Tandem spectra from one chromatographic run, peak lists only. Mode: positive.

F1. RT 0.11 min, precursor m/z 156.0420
156.0419 = 198; 151.9606 = 48; 144.9657 = 110; 133.9501 = 160; 132.9585 = 21; 129.9792 = 54; 126.9555 = 319; 125.0026 = 925; 123.9660 = 30; 115.9644 = 40; 114.0918 = 29; 113.9639 = 172; 113.1077 = 44; 112.9766 = 42; 111.9686 = 208; 109.1017 = 23; 106.9922 = 1000; 105.9555 = 74; 97.0653 = 35; 97.0080 = 476; 95.0862 = 20; 93.0703 = 45; 91.8877 = 21; 90.9483 = 29; 88.9530 = 78; 86.9737 = 56; 81.0705 = 26; 78.9976 = 193; 74.0972 = 35; 72.9378 = 88; 72.0816 = 20; 70.9426 = 61; 69.0706 = 23; 68.9632 = 30; 67.0550 = 71; 53.9399 = 160.

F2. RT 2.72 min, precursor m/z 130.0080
125.9612 = 112; 122.0193 = 61; 120.0238 = 90; 115.9644 = 60; 113.9639 = 834; 112.9670 = 30; 111.9686 = 61; 107.9507 = 167; 106.9635 = 22; 102.0222 = 25; 102.0134 = 21; 97.0287 = 21; 97.0079 = 362; 96.0097 = 100; 90.9480 = 39; 89.9403 = 90; 88.9530 = 109; 88.0763 = 31; 88.0236 = 99; 88.0048 = 175; 87.0046 = 1000; 86.0068 = 31; 85.0073 = 21; 84.0812 = 30; 84.0449 = 233; 79.0185 = 33; 78.9976 = 92; 77.9993 = 110; 74.0970 = 48; 74.0244 = 25; 73.0654 = 23; 72.9378 = 141; 71.9299 = 85; 60.0452 = 26; 58.0659 = 20; 56.9655 = 27.

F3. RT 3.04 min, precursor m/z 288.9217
283.8447 = 52; 220.9345 = 306; 103.8556 = 51; 95.0863 = 52; 90.9771 = 1000; 74.0971 = 137.

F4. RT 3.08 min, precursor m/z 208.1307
208.1306 = 784; 193.8631 = 26; 184.9692 = 56; 171.9116 = 26; 165.1133 = 54; 163.1114 = 34; 149.0595 = 31; 146.0297 = 78; 143.9968 = 381; 128.0192 = 50; 125.9863 = 301; 120.9809 = 66; 102.9706 = 144; 94.0475 = 22; 93.0703 = 32; 91.8994 = 26; 87.9190 = 25; 84.9602 = 1000; 80.9484 = 46; 68.9523 = 23; 55.0700 = 24.

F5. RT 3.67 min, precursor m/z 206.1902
206.1901 = 1000; 191.9659 = 15; 184.9692 = 27; 165.1272 = 18; 162.0070 = 18; 143.9967 = 244; 125.9863 = 207; 116.0530 = 27; 108.1215 = 15; 106.0648 = 13; 103.0364 = 14; 102.9706 = 111; 96.1147 = 12; 94.0923 = 15; 91.8875 = 25; 84.9602 = 890; 80.9483 = 53; 76.9589 = 13; 73.0654 = 16; 71.0653 = 12; 59.0499 = 85; 53.0317 = 13.

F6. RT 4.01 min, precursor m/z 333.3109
288.8926 = 315; 279.2309 = 376; 270.2425 = 808; 252.2318 = 341; 217.1944 = 393; 162.1972 = 370; 128.9534 = 1000; 111.1369 = 347; 111.1334 = 296; 109.1015 = 481; 95.0859 = 488; 90.9772 = 615; 83.0861 = 343; 82.9454 = 593; 81.0705 = 346; 80.9483 = 974; 61.8892 = 339; 57.0808 = 255; 57.0704 = 288.

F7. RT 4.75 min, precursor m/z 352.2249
352.2246 = 1000; 295.1330 = 78; 253.2956 = 82; 216.9228 = 195; 196.0732 = 87; 194.1151 = 166; 158.9645 = 127; 107.9674 = 85; 91.8886 = 239; 90.9771 = 664; 84.9374 = 71; 83.1163 = 69; 81.0192 = 126; 80.9484 = 861; 74.0971 = 134; 69.8899 = 65; 66.9882 = 60.

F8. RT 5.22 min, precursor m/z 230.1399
230.1397 = 1000; 189.1130 = 112; 176.1514 = 90; 148.0863 = 103; 129.8555 = 65; 122.1537 = 69; 96.0892 = 67; 80.9879 = 67; 70.9066 = 69; 50.9076 = 55.

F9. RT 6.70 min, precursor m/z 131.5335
121.9663 = 10; 118.9675 = 15; 117.9597 = 165; 116.9721 = 42; 115.9643 = 362; 113.9639 = 76; 112.0181 = 16; 111.0205 = 20; 109.0193 = 11; 106.0151 = 18; 101.0118 = 14; 100.0142 = 46; 100.0112 = 13; 99.0063 = 10; 98.9616 = 10; 98.0076 = 188; 97.0099 = 412; 90.0013 = 18; 89.0024 = 435; 88.0047 = 1000; 87.0045 = 79; 79.9971 = 16; 78.9995 = 22; 77.9993 = 15; 72.0814 = 20.

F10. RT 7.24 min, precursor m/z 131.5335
121.9664 = 17; 118.9675 = 20; 117.9597 = 177; 116.9721 = 36; 115.9643 = 383; 113.9637 = 10; 112.0181 = 13; 111.0205 = 25; 106.0152 = 22; 101.0118 = 16; 100.0143 = 33; 100.0113 = 11; 99.0064 = 13; 98.0076 = 214; 97.0099 = 459; 90.0012 = 22; 89.0024 = 502; 88.0762 = 17; 88.0047 = 1000; 87.0046 = 13; 79.9972 = 17; 78.9995 = 40; 72.0814 = 16; 62.9297 = 15.

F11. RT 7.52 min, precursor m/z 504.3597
459.3025 = 197; 439.2367 = 42; 426.7860 = 47; 409.9174 = 45; 404.2426 = 119; 403.2393 = 350; 348.1801 = 213; 347.1768 = 1000; 306.0169 = 62; 292.1169 = 119; 291.1141 = 540; 236.0550 = 49; 235.0513 = 314; 157.9662 = 42; 91.8866 = 61; 57.0706 = 72.

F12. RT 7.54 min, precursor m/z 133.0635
133.0635 = 214; 119.9572 = 42; 118.9674 = 65; 117.9597 = 369; 99.0065 = 128; 98.0076 = 429; 93.0451 = 96; 90.0012 = 236; 89.0025 = 1000; 86.0968 = 46; 75.0330 = 46; 74.0971 = 53; 72.0814 = 111.

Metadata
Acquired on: Q Exactive
Study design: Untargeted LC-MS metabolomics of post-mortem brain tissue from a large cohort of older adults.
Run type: blank
Data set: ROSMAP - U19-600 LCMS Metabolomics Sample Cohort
